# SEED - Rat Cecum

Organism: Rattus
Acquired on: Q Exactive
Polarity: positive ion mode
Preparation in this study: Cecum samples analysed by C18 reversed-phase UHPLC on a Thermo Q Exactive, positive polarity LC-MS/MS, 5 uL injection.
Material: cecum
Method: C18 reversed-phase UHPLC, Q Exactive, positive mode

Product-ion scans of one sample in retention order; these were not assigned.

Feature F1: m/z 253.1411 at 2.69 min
166.928[2]
172.903[2]
253.141[100]

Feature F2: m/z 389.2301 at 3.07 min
86.096[4]
108.026[5]
389.229[100]

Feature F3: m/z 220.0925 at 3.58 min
69.070[10]
90.977[14]
99.080[11]
145.878[5]
220.092[100]

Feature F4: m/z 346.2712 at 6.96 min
80.948[9]
346.273[100]

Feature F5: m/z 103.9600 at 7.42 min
60.081[3]
62.929[100]
97.008[3]

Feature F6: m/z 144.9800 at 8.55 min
62.929[19]
103.955[14]
121.966[100]
144.982[3]

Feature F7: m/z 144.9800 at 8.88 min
62.929[20]
103.955[13]
121.966[100]
144.982[4]

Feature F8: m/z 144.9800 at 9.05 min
62.929[22]
103.955[13]
121.966[100]
144.982[3]

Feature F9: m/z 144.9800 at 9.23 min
62.929[21]
103.955[13]
121.966[100]
144.982[3]

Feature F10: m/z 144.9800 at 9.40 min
62.929[20]
103.955[12]
121.966[100]
144.982[3]

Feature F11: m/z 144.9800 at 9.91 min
62.929[20]
103.955[10]
121.966[100]
144.982[3]

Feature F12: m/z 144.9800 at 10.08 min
62.929[18]
103.955[10]
121.966[100]

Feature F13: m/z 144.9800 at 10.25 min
62.929[19]
103.955[11]
121.966[100]
144.982[3]

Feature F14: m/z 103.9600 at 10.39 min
51.404[3]
51.576[3]
51.611[3]
58.142[4]
62.929[100]
77.716[4]
91.142[4]
93.023[4]

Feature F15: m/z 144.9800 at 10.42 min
62.929[20]
103.955[12]
121.966[100]
144.982[4]

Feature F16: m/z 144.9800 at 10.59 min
62.929[21]
103.956[13]
121.966[100]
144.982[3]

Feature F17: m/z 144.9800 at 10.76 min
62.929[21]
103.955[13]
121.966[100]
144.982[3]

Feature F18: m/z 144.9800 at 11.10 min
62.929[19]
103.956[12]
121.966[100]

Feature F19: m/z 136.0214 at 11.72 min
52.978[1]
136.021[100]

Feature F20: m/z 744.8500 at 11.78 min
64.978[73]
90.977[3]
200.952[100]
336.928[27]
342.298[3]

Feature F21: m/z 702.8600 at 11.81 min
90.977[60]
158.964[60]
226.952[100]
362.926[10]

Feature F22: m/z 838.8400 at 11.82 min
90.977[45]
113.944[3]
158.964[56]
161.908[3]
183.080[3]
226.951[100]
294.936[5]
362.926[17]
409.384[3]
430.915[4]
811.711[4]

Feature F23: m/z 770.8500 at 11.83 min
90.977[39]
98.059[3]
154.891[4]
158.964[56]
190.233[4]
192.105[4]
226.951[100]
362.926[14]
568.299[4]
